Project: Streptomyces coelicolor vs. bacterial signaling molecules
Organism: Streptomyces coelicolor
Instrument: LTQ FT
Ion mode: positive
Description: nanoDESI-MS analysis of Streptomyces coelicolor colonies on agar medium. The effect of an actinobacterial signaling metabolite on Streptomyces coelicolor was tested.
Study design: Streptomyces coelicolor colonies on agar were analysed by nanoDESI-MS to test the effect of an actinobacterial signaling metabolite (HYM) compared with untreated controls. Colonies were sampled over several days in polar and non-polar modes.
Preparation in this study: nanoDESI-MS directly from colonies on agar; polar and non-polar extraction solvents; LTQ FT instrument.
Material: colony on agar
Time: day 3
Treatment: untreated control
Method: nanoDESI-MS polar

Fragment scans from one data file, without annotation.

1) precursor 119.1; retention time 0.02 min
{57.9: I = 100.0; 58.9: I = 85.8; 71.8: I = 25.5; 73.0: I = 4.0; 59.9: I = 3.9}

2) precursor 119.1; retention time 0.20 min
{57.9: I = 100.0; 58.8: I = 80.1; 71.9: I = 32.1; 59.9: I = 5.4}

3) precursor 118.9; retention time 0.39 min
{57.8: I = 100.0; 58.9: I = 74.8; 71.8: I = 42.6; 60.0: I = 3.3}

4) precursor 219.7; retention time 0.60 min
{176.0: I = 100.0; 116.8: I = 54.1; 117.9: I = 37.4; 119.1: I = 32.3; 132.9: I = 29.0; 201.1: I = 21.1; 202.0: I = 8.9; 177.0: I = 8.6; 161.0: I = 7.5; 101.9: I = 5.9; 134.6: I = 5.4; 203.0: I = 5.4; 159.0: I = 5.2; 147.2: I = 5.1; 135.9: I = 4.7; 89.0: I = 4.0; 174.0: I = 4.0; 122.9: I = 3.6; 172.0: I = 3.1}

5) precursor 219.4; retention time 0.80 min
{175.9: I = 100.0; 201.0: I = 74.9; 116.9: I = 71.0; 132.9: I = 55.1; 200.1: I = 53.7; 119.1: I = 49.9; 117.9: I = 47.1; 175.0: I = 42.0; 190.3: I = 28.0; 182.1: I = 27.0; 102.0: I = 20.9; 159.0: I = 19.6; 173.1: I = 18.3; 157.7: I = 15.8; 211.1: I = 15.6; 202.1: I = 14.4; 130.3: I = 12.4; 183.1: I = 11.0; 177.0: I = 10.8; 156.1: I = 8.9; 69.8: I = 7.1; 160.7: I = 6.5}

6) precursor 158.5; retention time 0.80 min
{113.9: I = 100.0; 112.9: I = 32.7; 111.9: I = 16.7; 73.9: I = 15.5; 98.8: I = 6.0; 114.9: I = 5.5; 131.8: I = 5.2; 74.9: I = 3.9}

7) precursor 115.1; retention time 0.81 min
{98.8: I = 100.0; 73.9: I = 86.0; 69.9: I = 44.8; 58.9: I = 27.6; 97.0: I = 16.1; 97.7: I = 12.5; 75.0: I = 5.6}

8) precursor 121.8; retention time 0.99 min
{94.0: I = 100.0; 92.9: I = 68.1; 103.9: I = 33.3; 109.0: I = 23.5; 102.8: I = 21.3; 108.0: I = 16.3; 91.9: I = 7.9; 122.1: I = 4.1; 81.1: I = 3.8; 118.5: I = 3.8}

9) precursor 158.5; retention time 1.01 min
{113.9: I = 100.0; 73.9: I = 13.1; 111.9: I = 11.4; 112.9: I = 11.1; 114.9: I = 6.8; 98.8: I = 6.8; 131.9: I = 4.6}

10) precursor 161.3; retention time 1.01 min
{142.9: I = 100.0; 113.9: I = 94.2; 144.0: I = 63.5; 132.9: I = 57.2; 130.1: I = 55.7; 114.9: I = 52.1; 132.0: I = 48.2; 59.8: I = 46.0; 151.5: I = 43.6; 89.9: I = 42.4; 101.0: I = 38.3; 83.9: I = 24.8; 118.0: I = 22.0; 116.0: I = 14.9; 112.9: I = 14.7; 102.9: I = 14.2; 142.0: I = 10.6; 117.0: I = 9.8; 131.4: I = 7.4; 99.0: I = 5.3; 119.9: I = 4.9; 135.2: I = 4.8}

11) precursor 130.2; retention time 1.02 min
{83.9: I = 100.0; 118.0: I = 12.5; 120.9: I = 11.1; 130.5: I = 10.2; 121.5: I = 7.0}

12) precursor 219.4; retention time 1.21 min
{200.1: I = 100.0; 176.0: I = 65.8; 201.0: I = 62.7; 175.0: I = 52.1; 119.0: I = 44.4; 101.9: I = 30.2; 116.9: I = 25.7; 118.0: I = 22.1; 132.9: I = 20.2; 201.9: I = 17.2; 160.9: I = 11.5; 130.1: I = 8.2; 203.0: I = 7.8; 161.9: I = 6.9; 134.8: I = 6.4; 198.5: I = 6.1; 93.9: I = 4.8; 158.8: I = 4.5; 191.1: I = 4.3; 151.8: I = 4.3; 183.3: I = 4.2; 144.8: I = 4.1}

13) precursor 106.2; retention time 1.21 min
{59.9: I = 100.0; 87.9: I = 43.2; 60.9: I = 29.7; 91.9: I = 18.0; 82.4: I = 11.0; 83.3: I = 8.7; 87.0: I = 8.7; 105.9: I = 7.7; 94.5: I = 7.2; 78.9: I = 6.3; 95.0: I = 6.3; 93.7: I = 6.1; 96.9: I = 5.1; 103.5: I = 4.7; 85.2: I = 4.4; 66.1: I = 4.2; 78.0: I = 3.0}

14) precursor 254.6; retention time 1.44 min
{195.0: I = 100.0; 194.1: I = 81.1; 237.0: I = 78.3; 238.1: I = 11.2; 196.1: I = 10.1; 212.0: I = 7.0; 220.1: I = 5.6}

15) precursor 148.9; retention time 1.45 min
{130.0: I = 100.0; 101.9: I = 12.8; 130.9: I = 10.3}

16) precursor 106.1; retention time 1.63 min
{59.8: I = 100.0; 87.9: I = 67.8; 96.8: I = 21.8; 93.8: I = 20.3; 91.9: I = 20.2; 103.5: I = 19.5; 94.4: I = 14.8; 61.0: I = 12.8; 105.9: I = 12.4; 87.1: I = 10.1; 90.9: I = 5.8; 101.2: I = 4.7; 68.7: I = 3.3; 98.6: I = 3.2; 77.6: I = 3.1}

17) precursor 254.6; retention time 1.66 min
{195.1: I = 100.0; 237.1: I = 82.8; 194.1: I = 82.2; 238.0: I = 12.1; 196.0: I = 9.9; 212.0: I = 5.7; 220.1: I = 4.7}

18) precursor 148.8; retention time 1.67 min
{129.9: I = 100.0; 101.9: I = 14.3; 130.9: I = 11.1}

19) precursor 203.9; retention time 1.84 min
{185.0: I = 100.0; 142.9: I = 49.1; 185.9: I = 24.6; 99.9: I = 18.0; 124.9: I = 16.0; 183.1: I = 10.8; 158.0: I = 10.7; 192.1: I = 7.3; 140.1: I = 6.3; 115.9: I = 5.8; 186.9: I = 5.7; 175.1: I = 5.4; 114.0: I = 5.4; 88.0: I = 5.1; 172.3: I = 4.9; 98.0: I = 4.6; 118.1: I = 4.3; 112.9: I = 4.2; 69.9: I = 4.1; 162.1: I = 4.0; 132.9: I = 3.7; 173.0: I = 3.3}

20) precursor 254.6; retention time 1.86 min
{195.0: I = 100.0; 237.0: I = 84.4; 194.0: I = 79.3; 238.0: I = 10.5; 196.0: I = 9.7; 220.1: I = 6.0; 212.0: I = 4.5}

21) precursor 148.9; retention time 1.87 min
{129.9: I = 100.0; 101.9: I = 14.8; 130.9: I = 13.2}

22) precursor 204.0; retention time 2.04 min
{185.0: I = 100.0; 142.9: I = 58.0; 186.0: I = 37.1; 99.9: I = 20.1; 158.0: I = 19.0; 125.0: I = 16.3; 175.0: I = 13.8; 183.0: I = 12.1; 140.0: I = 10.3; 112.9: I = 10.0; 115.9: I = 8.6; 160.0: I = 7.9; 144.8: I = 7.3; 114.0: I = 7.1; 143.9: I = 6.5; 187.0: I = 6.3; 158.9: I = 6.2; 192.3: I = 4.7; 126.1: I = 4.0; 191.7: I = 3.9; 85.9: I = 3.3; 141.9: I = 3.2}

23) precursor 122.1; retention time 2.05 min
{113.3: I = 100.0; 92.9: I = 17.2; 122.3: I = 15.0; 109.5: I = 14.9; 118.5: I = 14.5; 93.9: I = 11.3; 104.4: I = 10.0; 97.0: I = 8.5; 103.0: I = 8.3; 80.9: I = 8.1; 99.7: I = 7.5; 110.0: I = 7.3; 72.9: I = 7.1; 78.9: I = 6.5; 90.4: I = 6.2; 110.9: I = 5.6; 103.9: I = 5.3; 100.6: I = 5.0; 94.9: I = 4.2; 112.2: I = 3.5; 55.0: I = 3.1}

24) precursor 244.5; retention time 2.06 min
{227.0: I = 100.0; 226.1: I = 70.5; 185.0: I = 35.9; 181.0: I = 22.2; 217.0: I = 20.1; 147.0: I = 18.5; 155.9: I = 14.7; 228.0: I = 14.5; 128.9: I = 9.9; 118.1: I = 8.6; 201.1: I = 7.8; 235.3: I = 7.4; 225.1: I = 7.1; 200.0: I = 7.0; 184.1: I = 6.7; 209.1: I = 6.3; 120.0: I = 6.1; 83.9: I = 5.4; 198.1: I = 5.3; 111.9: I = 4.9; 214.0: I = 4.9; 186.1: I = 4.5}

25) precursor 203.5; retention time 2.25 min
{185.0: I = 100.0; 142.9: I = 49.7; 186.1: I = 32.3; 99.9: I = 20.2; 158.0: I = 14.8; 159.8: I = 14.1; 126.0: I = 12.9; 112.9: I = 11.2; 140.0: I = 10.2; 125.1: I = 9.9; 191.8: I = 9.6; 175.0: I = 9.4; 113.9: I = 8.6; 184.4: I = 8.4; 161.3: I = 7.2; 117.9: I = 7.0; 157.1: I = 5.1; 132.0: I = 4.7; 115.8: I = 4.7; 144.8: I = 4.6; 69.9: I = 4.6; 144.0: I = 4.5}

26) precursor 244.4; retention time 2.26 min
{226.0: I = 100.0; 227.0: I = 90.4; 185.0: I = 34.4; 225.1: I = 31.3; 181.0: I = 21.5; 147.0: I = 19.5; 217.0: I = 19.3; 155.9: I = 18.7; 228.1: I = 15.0; 128.9: I = 12.4; 200.0: I = 9.2; 214.1: I = 9.1; 209.0: I = 8.9; 120.0: I = 8.5; 235.3: I = 8.1; 183.9: I = 8.0; 83.8: I = 6.5; 117.9: I = 6.1; 201.1: I = 5.8; 121.0: I = 5.8; 198.1: I = 5.3; 199.0: I = 4.7}

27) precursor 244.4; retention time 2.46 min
{226.1: I = 100.0; 227.0: I = 91.7; 181.0: I = 42.8; 225.0: I = 39.4; 185.0: I = 37.6; 217.1: I = 30.0; 228.0: I = 23.2; 155.9: I = 17.6; 146.9: I = 17.3; 128.9: I = 13.6; 120.0: I = 13.3; 200.1: I = 12.5; 199.0: I = 7.9; 186.0: I = 7.8; 83.9: I = 7.3; 198.1: I = 7.3; 201.0: I = 7.1; 184.0: I = 6.5; 120.9: I = 6.1; 214.0: I = 6.0; 168.1: I = 5.6; 209.0: I = 5.4}

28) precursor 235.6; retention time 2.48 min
{165.9: I = 100.0; 117.9: I = 83.6; 207.0: I = 65.6; 162.0: I = 55.1; 109.9: I = 47.6; 217.1: I = 18.0; 190.0: I = 17.0; 148.9: I = 15.6; 137.9: I = 13.0; 208.0: I = 9.2; 166.9: I = 9.1; 218.0: I = 8.1; 69.9: I = 7.3; 192.0: I = 7.1; 191.1: I = 6.7; 163.0: I = 5.4; 132.0: I = 4.0}

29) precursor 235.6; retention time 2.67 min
{166.0: I = 100.0; 118.0: I = 78.4; 207.0: I = 61.1; 162.0: I = 55.4; 109.9: I = 45.1; 217.0: I = 18.9; 189.9: I = 16.5; 148.9: I = 13.8; 137.9: I = 11.5; 166.9: I = 8.2; 218.0: I = 8.2; 208.0: I = 6.7; 192.0: I = 6.4; 162.9: I = 5.8; 69.9: I = 5.7; 191.0: I = 5.2; 132.0: I = 4.1}

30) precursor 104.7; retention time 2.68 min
{86.8: I = 100.0; 85.8: I = 56.4; 59.9: I = 26.7; 57.8: I = 6.7; 87.8: I = 3.5}
